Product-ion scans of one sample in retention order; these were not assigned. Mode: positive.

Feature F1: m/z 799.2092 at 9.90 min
117.0916,573
206.1436,372
233.1753,739
380.2550,301
438.7784,301
546.3500,301
739.4934,313
744.8181,532
764.8590,307
795.5399,579
796.2217,756
796.5527,674
796.8022,301
797.0446,538
797.2247,1749
797.2971,319
797.5559,1643
799.2097,10000

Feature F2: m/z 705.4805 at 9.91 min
99.0788,990
115.0735,1262
117.0925,1222
137.1061,798
166.1281,1121
175.1290,899
286.1896,899
305.8709,788
389.2616,798
447.2936,1020
505.3429,970
686.8052,1222
701.8093,2524
702.1387,3049
702.4803,1475
703.8259,1050
703.9570,1172
705.4773,10000

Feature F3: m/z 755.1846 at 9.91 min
117.0899,1654
215.1570,737
267.1746,750
701.8042,814
706.4857,956
735.5065,995
735.8314,2029
735.9407,1008
736.1678,905
736.4971,814
750.8488,1085
751.1758,2235
751.5097,2429
751.8280,801
751.8574,956
752.5674,723
753.5009,1098
755.1804,10000

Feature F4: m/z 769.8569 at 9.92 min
117.0909,369
157.1196,211
183.1036,221
196.1415,216
388.2411,280
417.2639,231
447.3046,300
466.3110,231
505.3384,290
507.3130,211
605.4074,315
706.1470,236
721.1606,462
751.1739,295
767.5295,728
767.8864,305
768.1998,1121
769.8577,10000

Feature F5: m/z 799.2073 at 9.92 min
117.0889,367
175.1308,343
233.1733,396
431.2839,241
475.2801,237
496.8328,299
679.4590,261
723.4946,241
735.5013,333
795.5323,294
795.8893,290
796.2050,352
796.5610,237
796.8164,444
797.0751,246
797.2014,757
797.5601,1371
799.2092,10000

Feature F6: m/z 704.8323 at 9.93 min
81.0325,3730
99.0794,9170
115.0763,4561
117.0928,9946
166.1279,3420
175.1310,3887
186.1287,4299
302.2065,3938
389.2456,4561
409.7761,3628
505.3344,3628
563.3814,3472
679.4697,4146
701.4905,9429
701.8083,8965
702.1534,10000
702.4727,4507
704.8231,7666

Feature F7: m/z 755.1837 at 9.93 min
115.0747,1012
195.1458,895
215.1470,869
317.1920,636
344.2274,804
397.9492,1051
663.4500,610
706.1454,674
706.4770,1154
735.4986,2114
735.8260,1582
744.4714,597
751.1810,1258
751.5260,610
752.5173,661
753.1967,1245
753.5637,700
755.1797,10000

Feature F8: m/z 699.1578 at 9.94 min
117.0905,5356
175.1347,5098
186.1255,2632
227.8112,2656
244.1651,3445
247.8292,3135
267.1769,4043
273.1876,2847
286.8601,3110
409.2643,3230
438.2865,4163
525.3462,4521
696.1335,10000
696.4709,6270
696.8067,8540
696.9623,2871
697.1346,6294
697.4716,3135

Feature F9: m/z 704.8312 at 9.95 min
117.0924,4146
157.1231,4326
175.1341,4326
233.1781,6216
244.1670,5454
267.1807,4036
273.1863,5781
313.1957,5493
447.2971,4946
467.3121,4727
563.3658,3127
621.4163,3601
679.4647,4363
701.4734,10000
701.8098,5493
702.1546,7598
702.4813,5562
704.8297,6182

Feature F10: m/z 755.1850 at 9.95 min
81.0296,939
117.0916,534
197.1145,563
253.8511,454
277.2065,415
453.2920,534
467.8240,563
561.8512,415
563.3901,454
582.3835,454
701.4911,593
710.9677,445
720.8245,543
721.1544,810
723.4874,435
735.8304,800
753.5062,741
755.1814,10000

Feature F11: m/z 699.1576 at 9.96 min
99.0785,3413
115.0738,2854
117.0903,4670
157.1240,2715
175.1308,3274
247.8310,4690
267.1783,6626
273.1933,2576
438.2917,3853
467.3059,3872
495.3235,2495
554.3704,4092
563.3799,2634
696.1298,6328
696.4653,10000
696.7977,3333
697.1336,2954
697.4948,2874

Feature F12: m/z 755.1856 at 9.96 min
117.0911,400
175.1315,789
205.1417,377
315.8898,281
409.2732,293
432.2866,353
460.8016,305
489.3285,370
563.3760,299
706.1395,484
706.4917,323
724.4789,299
735.8335,998
743.5070,317
751.1771,365
753.2000,496
753.5307,1058
755.1821,10000

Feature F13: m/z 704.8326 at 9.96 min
115.0723,3457
117.0906,4302
157.1214,4558
175.1386,3970
215.1489,6436
255.1590,3125
305.8726,3713
389.2523,6138
438.2966,3823
445.2766,3052
447.2869,4155
563.3840,3418
621.4182,3494
679.4583,5000
701.4740,8271
701.8096,10000
702.4980,4265
704.8314,7061

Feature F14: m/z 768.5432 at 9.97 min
115.0767,3355
117.0921,6911
233.1776,3355
243.1637,3421
301.2004,3816
331.2134,3355
388.2414,3355
447.2923,6447
545.3776,3947
619.4175,6974
633.4260,4079
720.8217,7105
764.5154,6974
764.8505,10000
765.1785,7500
765.4326,3421
765.8630,4408
766.1879,5263

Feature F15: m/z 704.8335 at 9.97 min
99.0764,5579
117.0900,6829
175.1331,7542
244.1696,5579
267.1812,7994
305.8693,10000
325.2190,5714
331.2213,7052
438.7852,5579
447.2889,7901
467.3097,6829
496.3289,6474
505.3306,9776
563.3778,5625
679.4629,8171
699.4745,5401
701.4866,6698
704.8322,7766

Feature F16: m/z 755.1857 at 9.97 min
99.0844,506
219.1597,318
233.1707,326
307.2120,311
389.2610,398
429.2885,333
447.3080,383
539.3507,326
587.3913,304
625.4324,311
706.4943,441
707.1531,492
711.7285,354
736.1810,362
736.5050,391
753.1926,550
753.5350,1063
755.1826,10000

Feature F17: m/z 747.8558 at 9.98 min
115.0796,3369
117.0876,3369
157.1220,4631
227.8088,3369
243.1592,3789
296.8629,3369
315.8795,4211
437.2870,4421
438.2891,3948
453.2917,4841
503.3172,3684
721.4875,6631
722.1583,3052
744.4982,3738
744.8433,10000
745.0479,3264
745.1678,8472
745.4913,5581

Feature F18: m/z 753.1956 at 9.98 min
175.1354,3628
215.1461,1471
409.2657,2517
460.2977,1635
655.4799,1635
706.4860,1830
721.4930,2124
749.0198,1503
749.4940,1929
749.8285,2222
750.1814,5947
750.4675,1830
750.5111,10000
750.8412,8662
751.1431,1830
751.1890,2484
751.5092,4119
753.2029,3040

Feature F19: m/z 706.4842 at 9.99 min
99.0793,162
117.0899,284
175.1339,193
215.1469,157
233.1780,204
244.1660,164
247.8352,209
267.1777,214
305.8723,342
306.2052,151
325.2206,175
447.2969,141
467.3124,309
525.3494,169
704.1660,158
704.4974,418
704.8275,450
706.4844,10000

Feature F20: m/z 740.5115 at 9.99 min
117.0890,1169
233.1868,918
344.8916,1097
372.2366,971
389.2466,1277
685.4514,1008
686.8122,1043
706.1560,1205
720.8214,1906
721.1690,1872
721.4920,1835
721.9578,936
736.4966,4749
736.8351,2285
737.1765,1709
737.5284,1259
738.5063,1205
740.5017,10000

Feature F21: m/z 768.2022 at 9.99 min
157.1247,4663
215.1494,2781
244.1706,2825
253.1620,2556
402.2570,2600
453.7952,2556
504.3322,2734
505.3257,3005
707.1511,2600
725.4683,2600
725.9841,2377
737.5037,3093
764.5104,10000
764.8554,8340
765.1902,5693
765.5037,3274
766.5466,3408
768.2025,5962

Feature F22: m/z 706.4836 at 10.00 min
99.0795,204
244.1641,141
247.8328,183
267.1783,196
305.8712,144
306.2060,203
325.2184,188
409.2656,169
438.2864,188
467.3029,168
467.8073,144
496.3264,144
496.8408,157
621.4243,157
679.4594,214
704.5026,434
704.8339,443
706.4839,10000

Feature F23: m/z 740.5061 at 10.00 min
101.0926,607
344.9091,663
445.2728,635
466.3175,635
687.1406,1086
706.1270,846
706.1733,776
706.4846,776
720.8206,1692
721.1661,1580
721.5146,1481
735.4943,705
736.5044,1425
736.8478,649
737.5185,903
738.4968,1227
738.8453,1044
740.5040,10000

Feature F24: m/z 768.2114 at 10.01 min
99.0795,1844
101.0710,3247
133.0856,1771
233.1831,2324
360.2456,1882
380.2458,1771
446.2869,2288
632.9261,2103
706.8220,2988
764.1797,2472
764.5201,6714
764.8461,6494
765.1804,10000
765.5204,5498
765.8451,2324
766.1719,2067
766.4999,1956
768.2067,4353

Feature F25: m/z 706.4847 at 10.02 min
99.0800,148
101.0953,141
117.0910,261
175.1311,145
247.8301,186
267.1795,187
305.8733,222
306.2042,164
325.2206,158
389.2515,169
409.7688,126
438.7909,142
447.2903,152
505.3372,149
679.4566,147
704.4985,517
704.8293,411
706.4843,10000

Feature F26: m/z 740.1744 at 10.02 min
117.0925,1391
123.0431,574
175.1298,563
215.1407,640
237.1089,674
259.8551,519
505.3329,662
679.4665,530
685.4428,596
720.8192,2010
736.1561,1170
736.5024,773
736.8417,1016
737.1660,629
737.5207,1082
737.8235,762
738.5317,783
740.1742,10000

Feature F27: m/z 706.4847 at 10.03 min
99.0798,161
117.0901,175
175.1324,141
233.1760,116
247.8295,208
267.1763,165
305.8745,173
325.2192,182
363.9149,124
380.2491,117
409.2661,129
438.2876,221
447.2938,151
496.3307,151
505.3334,119
704.4999,439
704.8339,312
706.4841,10000

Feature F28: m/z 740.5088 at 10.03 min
101.0962,530
108.0855,401
331.2228,417
389.2480,450
447.3000,409
679.4559,401
685.4274,417
720.8270,955
721.1574,634
721.4998,795
732.8492,506
736.5054,482
736.8332,618
737.5137,746
737.8636,538
738.5250,433
738.8498,610
740.5053,10000

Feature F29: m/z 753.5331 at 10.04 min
99.0834,2288
244.1633,2416
329.1941,2668
438.2909,3518
467.8059,2839
496.3375,3008
621.4155,2627
721.4720,3220
737.5001,2288
741.7992,2330
749.8441,8350
750.1746,4492
750.5030,4492
750.5522,3560
751.1769,3135
751.2468,2627
751.4763,3093
753.5286,10000

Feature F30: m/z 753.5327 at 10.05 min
99.0795,4468
101.0938,4170
115.0754,2852
117.0941,5659
157.1203,2808
175.1342,4978
273.1844,3191
281.8558,3149
380.2610,2893
467.2982,2852
482.3061,2808
665.4503,3999
706.8096,3872
749.5058,3999
750.1689,7573
750.5079,7573
750.8423,3235
753.5321,10000

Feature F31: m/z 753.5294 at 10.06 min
157.1235,2791
233.1741,3179
430.2716,2209
447.2888,2480
518.3485,2559
525.3483,3062
621.4193,2325
685.4304,3179
686.4285,2908
706.4821,3140
737.4961,2637
749.4991,3721
749.8389,3914
750.1815,7056
750.5161,3218
750.8418,4109
751.5221,2637
753.5264,10000

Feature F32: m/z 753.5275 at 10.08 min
99.0792,3210
115.0784,2620
438.2831,2214
453.7928,3247
489.3239,2693
496.3339,3210
511.3386,2988
691.4196,2030
706.4821,4539
737.5010,2693
749.5040,3433
749.8356,9004
750.1810,10000
750.5051,6494
750.8395,4575
751.0455,2620
751.5059,4170
753.5187,8042

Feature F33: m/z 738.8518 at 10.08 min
99.0823,2563
101.0961,2734
117.0901,6025
157.1215,2008
244.1639,4829
267.1756,2393
331.2166,3035
379.2466,2094
389.2455,2905
445.2789,1923
489.3144,2693
563.3719,2522
621.4224,2094
679.4572,2222
735.8337,10000
736.1685,4915
736.4954,5513
738.8569,7222

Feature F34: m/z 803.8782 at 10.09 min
518.3447,586
525.3511,879
526.1179,600
569.8742,600
679.4586,767
749.8335,963
754.8439,934
755.1790,1004
755.5186,851
762.7742,684
764.1956,698
785.8101,684
799.8677,572
800.1890,795
801.5653,642
801.8870,1437
802.2281,2330
803.8796,10000

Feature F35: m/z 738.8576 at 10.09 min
99.0774,4071
166.1286,3929
215.1506,6573
467.3050,4429
496.3362,5716
505.3450,8142
547.3602,4784
621.4131,4429
733.5089,4429
735.0054,4000
735.5096,10000
735.8393,6716
736.1677,9000
736.4864,3644
736.7654,3787
737.1547,3858
737.2449,5642
738.8529,4858

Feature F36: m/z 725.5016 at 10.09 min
175.1331,337
505.3315,363
551.3256,464
663.4540,915
664.4732,363
685.4376,10000
686.4435,3345
687.4445,437
706.1467,1830
706.4733,1689
706.7720,498
706.8154,1582
707.1438,491
721.4905,1722
721.8294,1534
721.9734,397
722.1578,1232
722.4980,437

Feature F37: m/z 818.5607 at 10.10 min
292.2364,448
342.2591,511
419.3112,406
504.3409,469
684.4569,396
706.1318,458
740.2005,469
755.5267,417
755.8445,448
769.8270,458
769.8699,406
770.1941,667
814.5399,490
814.6180,542
815.2430,677
816.5746,885
816.9011,1635
818.5535,10000

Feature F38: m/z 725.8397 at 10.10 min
175.1308,844
247.8246,772
266.8365,1033
302.2127,677
551.3411,867
561.3673,713
582.3760,629
685.4351,10000
686.4363,5000
687.4397,1021
706.1490,2126
706.4821,3325
706.8207,1959
721.8267,1259
722.1693,1698
722.4809,914
724.0083,784
724.1669,713

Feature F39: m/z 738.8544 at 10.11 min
115.0738,5221
175.1295,4926
186.1226,5734
244.1669,6838
305.8766,7130
339.8923,5000
340.2406,4926
438.7855,4779
460.2992,5000
505.3310,4779
518.8511,7351
720.8250,5146
735.5036,8162
735.8373,10000
736.1717,7130
736.4982,8013
736.9836,5146
738.8503,6617

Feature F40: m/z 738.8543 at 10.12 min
87.0433,2028
99.0793,1771
101.0934,1561
108.0848,1609
175.1318,4709
267.1765,1912
305.8718,1748
325.8894,1561
331.2265,1584
359.2419,1725
398.2669,1958
447.2962,1865
456.3101,1794
735.4990,4126
735.8317,6245
736.1685,3916
736.4731,2844
738.8570,10000

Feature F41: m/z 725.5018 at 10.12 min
117.0914,1524
215.1482,1897
273.1822,1281
302.2112,1183
447.2963,1378
621.4024,1200
663.4608,1151
685.4344,9028
686.4383,5448
706.1552,4815
706.4795,2172
706.8177,1751
707.1623,1475
721.8342,2351
722.1591,1118
722.4696,1670
723.1743,1410
725.4941,10000

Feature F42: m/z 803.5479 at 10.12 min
117.0917,1180
175.1270,569
331.7175,569
377.0692,694
554.3749,680
584.3777,639
706.1479,861
744.8306,652
745.2299,569
749.8220,805
754.8383,569
783.9034,652
796.5436,722
799.4843,625
799.5721,1055
800.5399,611
801.8934,1417
803.5465,10000

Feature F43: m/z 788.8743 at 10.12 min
81.0679,658
101.0775,583
214.1401,568
261.1452,643
315.8745,837
621.4363,703
706.4993,852
725.4547,613
769.8552,568
770.1844,1196
783.2368,792
784.8661,4529
785.1984,2839
785.5283,1465
786.5465,1136
787.0218,718
787.2108,1479
788.8730,10000

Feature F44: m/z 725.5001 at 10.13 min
115.0737,482
175.1310,878
244.1655,411
305.8735,431
505.3364,323
663.4526,329
685.4341,3059
686.4363,1186
706.1450,585
706.4813,1385
706.8091,364
707.1550,364
721.4902,780
721.8279,400
722.1609,323
723.5121,858
723.8424,739
725.4933,10000

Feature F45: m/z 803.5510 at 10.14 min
175.1357,443
252.1674,443
307.7061,529
359.2261,421
368.7459,443
380.2409,648
420.2543,443
431.2792,454
467.8103,529
706.4641,443
736.4947,464
784.5436,464
796.5486,713
797.5325,454
800.5309,443
801.0469,583
801.8882,1577
803.5459,10000

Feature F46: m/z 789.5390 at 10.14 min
101.0975,826
137.1094,681
157.1220,768
253.8443,1159
489.3176,666
533.3469,638
619.4751,652
706.1466,710
740.1685,1087
740.8401,666
755.5240,652
770.1906,1855
785.8613,841
786.5330,739
787.1947,710
787.5469,1275
787.8636,1058
789.5395,10000

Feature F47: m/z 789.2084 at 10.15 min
157.1203,414
175.1320,497
325.8824,442
378.9113,359
481.8150,414
705.9362,423
740.5118,1224
746.7289,442
755.1797,423
755.5245,442
768.2097,377
769.8507,479
770.1964,681
786.5688,515
787.2288,727
787.3534,377
787.5536,1150
789.2063,10000

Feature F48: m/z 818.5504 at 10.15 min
157.1272,403
233.1722,375
496.8346,544
622.4141,385
641.9451,385
642.9259,366
671.4559,356
679.4517,460
704.7640,394
740.1766,572
777.8228,356
789.2182,469
795.5390,413
814.5732,394
815.6253,441
816.5546,957
816.8678,872
818.5558,10000

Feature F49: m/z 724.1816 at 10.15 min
99.0787,2408
117.0886,4617
157.1024,1501
305.8699,2153
438.2856,2607
467.8106,1360
679.4585,1360
685.4369,10000
686.4424,3342
706.1439,2607
706.4803,1898
720.4815,1870
720.8251,10000
721.1601,6714
721.5031,6006
721.8131,3115
722.1654,1388
722.4891,1699

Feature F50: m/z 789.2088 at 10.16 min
117.0929,331
175.1291,302
186.1317,337
408.2693,348
438.2837,348
598.3890,314
721.4880,428
732.4849,308
740.1719,656
740.4970,781
740.8403,285
769.8570,302
784.8649,297
785.0753,285
785.8879,405
787.2189,707
787.5494,2002
789.2064,10000

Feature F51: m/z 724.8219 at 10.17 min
108.0875,1301
117.0921,1846
157.1287,1389
175.1328,1477
302.2132,1125
438.3033,1371
503.3255,1441
685.4318,6135
686.4440,3005
687.4387,1230
706.1429,1705
706.4739,2479
720.8392,1318
721.1541,4888
721.4942,2373
721.8317,1459
722.1522,1107
724.8226,10000

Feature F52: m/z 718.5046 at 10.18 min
81.0273,2559
99.0792,2534
117.0885,1953
157.1207,2627
233.1793,3186
247.8268,4094
389.2532,2000
409.2690,2627
438.2920,3093
445.2726,2023
524.3448,1976
714.9679,2094
715.4800,8813
715.8156,10000
716.1492,7095
716.4916,3838
716.8097,2302
718.5093,2673

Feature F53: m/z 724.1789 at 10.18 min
99.0802,1609
108.0868,1862
117.0881,2429
157.1201,2588
215.1467,1766
505.3340,1609
545.3677,1514
621.4180,2083
664.4474,2429
679.4584,1766
685.4361,10000
686.4468,2177
720.8324,3723
721.1580,6499
721.4835,4827
721.8301,2145
722.4833,1672
724.1752,3911

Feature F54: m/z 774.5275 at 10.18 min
117.0887,767
175.1325,782
487.2941,632
511.8380,646
621.4449,797
725.1938,646
725.4911,933
725.8437,797
740.1763,616
754.8356,782
755.1947,872
755.5068,677
758.9950,752
770.5135,1459
770.8614,1759
772.5402,2241
772.8878,632
774.5297,10000

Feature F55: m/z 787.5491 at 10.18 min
380.2481,2573
453.2752,1857
545.3497,2700
619.4698,1688
735.4960,2109
783.5278,5571
783.6586,2109
783.8651,5864
784.0345,2236
784.1984,10000
784.5365,7974
784.8671,5908
785.0499,2363
785.2024,2489
785.3904,2025
785.5171,3882
785.5687,2617
787.5532,6162

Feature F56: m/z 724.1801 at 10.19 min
99.0792,2778
117.0911,2681
175.1332,4868
264.1826,3301
267.8502,3005
351.2146,2451
467.3096,5264
554.3688,2517
679.4641,4771
685.4393,10000
686.4415,4053
706.4873,3398
720.8238,8628
721.1599,5654
721.4919,3301
721.8260,5000
722.1565,2712
724.1722,3398

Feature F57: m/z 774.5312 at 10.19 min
99.0719,759
159.1240,594
319.0528,611
364.2571,792
697.2486,611
725.4893,775
725.8416,677
736.7728,677
754.8561,858
754.8948,1403
755.5200,1271
770.5240,1914
770.5743,957
771.0505,1633
771.5444,792
771.8529,1089
772.1848,660
774.5262,10000

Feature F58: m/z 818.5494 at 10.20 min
117.0876,650
175.1362,699
235.1563,479
253.8513,466
384.2732,503
439.7788,442
459.7977,454
679.4507,920
706.1730,798
725.8353,466
740.5110,1509
781.5284,786
796.5563,552
815.1742,577
815.3790,613
816.5607,1019
816.8983,1227
818.5578,10000

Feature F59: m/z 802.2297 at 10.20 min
186.1287,4067
235.1581,4398
287.1494,2932
326.2295,3200
343.1350,2800
487.3233,3066
579.3858,3399
629.9447,3134
725.8265,3931
796.5590,4798
798.2084,10000
798.5464,8597
798.8674,4332
799.2127,9332
799.3818,4332
799.5476,8663
800.5733,5798
802.2236,7863

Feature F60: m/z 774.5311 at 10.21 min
99.0809,439
117.0913,493
273.1807,529
320.8865,493
325.2172,395
545.3629,502
563.3852,413
723.4969,413
725.8239,431
754.8456,583
755.1816,762
769.8425,413
770.5333,466
770.5629,431
771.0522,403
772.5388,1184
772.8792,1005
774.5290,10000

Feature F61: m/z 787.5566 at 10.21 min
117.0889,5210
313.2000,2778
331.2058,3333
446.2798,2708
505.3377,2986
506.3443,2847
656.4311,3542
740.4684,3193
779.2228,2778
782.5369,4375
783.5245,7710
783.8560,10000
784.1933,6597
784.5289,8613
784.5823,3611
784.8683,6875
785.1953,3542
785.9036,3057

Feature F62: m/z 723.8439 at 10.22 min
99.0818,4862
108.0857,6352
117.0876,4862
175.1341,6118
305.8744,5335
409.2688,4196
409.7615,4354
447.2884,5138
496.3271,5724
679.4564,5138
685.4391,5688
686.4415,4001
720.4804,3804
720.8221,10000
721.1584,6508
721.4878,5885
721.8347,5999
723.8468,8116

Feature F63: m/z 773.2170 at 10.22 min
117.0894,2196
389.2459,1554
438.2829,1722
475.0327,1418
563.3795,1722
583.3953,1892
725.4919,2837
725.8416,1959
754.8480,1791
769.1785,3582
769.5192,6621
769.8605,6519
770.1903,10000
770.5150,4492
770.5739,1722
770.8647,1453
771.0460,1689
771.5587,2837

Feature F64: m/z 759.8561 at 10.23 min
80.9458,1344
157.1132,1541
706.1348,2294
706.4789,1901
707.7927,1377
714.9869,1377
715.2245,1541
740.1740,8360
740.5081,6193
740.8423,4161
741.1702,1671
755.5255,1573
755.8469,9800
756.1832,10000
756.5280,2721
756.9991,1802
758.0012,1835
759.8477,6817

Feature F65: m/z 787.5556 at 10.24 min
117.0860,3015
164.1035,1527
233.1787,2061
235.1634,1870
304.1899,1832
354.9005,1755
481.3122,2213
591.7934,1641
598.3682,1908
741.1550,1603
783.5261,4390
783.8674,7939
784.1987,5728
784.5386,6182
784.8592,4695
785.5523,3130
785.8890,1794
787.5527,10000

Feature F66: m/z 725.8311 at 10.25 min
101.0945,181
117.0901,191
175.1335,164
267.1768,182
273.1857,300
325.2188,172
344.9021,164
364.2454,178
438.2885,239
554.3720,247
621.4141,147
685.4413,333
686.4320,152
723.5034,181
723.7040,165
723.8455,234
724.1812,451
725.8318,10000

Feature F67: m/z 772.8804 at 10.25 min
201.1303,1770
219.1625,2440
253.0915,2296
563.3804,2009
583.3841,2153
607.4030,3062
649.4417,1914
740.5026,2776
749.7665,2249
768.8419,2106
769.0483,2009
769.1871,4402
769.5175,10000
769.8532,6938
770.1935,3635
770.5319,3684
771.0475,3015
772.8867,3350

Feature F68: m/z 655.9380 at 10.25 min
186.1253,6389
188.1584,3615
195.0009,3615
198.0411,4219
257.8409,4338
413.2012,3496
598.9081,4097
615.7393,3496
635.4173,3496
641.9177,5425
652.9279,4097
653.1147,3496
653.4758,7109
653.6674,5664
653.9826,8316
654.1048,3978
654.4058,5907
655.9299,10000

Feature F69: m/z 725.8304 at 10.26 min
101.0956,135
117.0894,167
215.1465,129
233.1751,147
247.8303,165
267.1788,222
305.8709,184
306.2062,168
325.2179,211
409.2649,126
438.2895,154
467.3057,251
496.8384,129
679.4650,165
685.4405,235
723.8458,345
724.1794,457
725.8308,10000

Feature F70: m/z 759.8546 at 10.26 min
186.1256,1718
271.1600,1061
305.8780,1162
576.4028,1162
706.4830,1263
720.6318,1086
740.1812,2197
740.5042,2374
740.8373,1971
741.5069,1592
755.1923,1213
755.8621,1338
756.1832,3638
756.5411,2527
757.5291,1288
757.5643,1010
758.2001,1238
759.8530,10000

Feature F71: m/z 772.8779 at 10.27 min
233.1790,4116
293.1745,4607
331.2098,4410
436.9679,4510
489.3372,5097
518.8497,5000
554.3774,4410
656.4537,6078
679.4631,5291
709.4550,5097
725.5006,5291
769.0472,5291
769.1773,10000
769.2417,6177
769.5144,8726
769.8514,8726
770.1884,7840
772.8839,4900

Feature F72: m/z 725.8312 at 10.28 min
244.1662,145
247.8268,194
267.1816,255
286.8585,118
305.8679,175
325.2185,195
380.2367,122
447.2914,146
467.8112,113
496.3364,169
621.4186,152
679.4590,155
685.4363,332
718.4953,132
723.4926,131
723.8444,356
724.1804,433
725.8307,10000

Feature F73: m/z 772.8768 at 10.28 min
99.0780,4263
299.1104,2732
381.2568,2896
438.7909,3115
467.2983,3059
547.3658,3005
569.8785,2515
621.4167,3662
725.8347,4373
726.1530,3936
767.1940,3333
768.8561,4043
769.1863,6284
769.5272,10000
769.8533,5410
770.1931,3826
770.5245,5137
772.8689,5464

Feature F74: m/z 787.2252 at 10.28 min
124.1010,3595
233.1796,5559
273.1929,3034
331.2250,2697
482.8139,2922
563.3926,2864
605.4639,2640
726.1617,3034
740.5051,3650
781.5242,3314
783.5251,4941
783.8641,7076
784.0297,3875
784.1957,8034
784.5351,10000
784.8726,4157
785.0618,4775
785.5659,3146
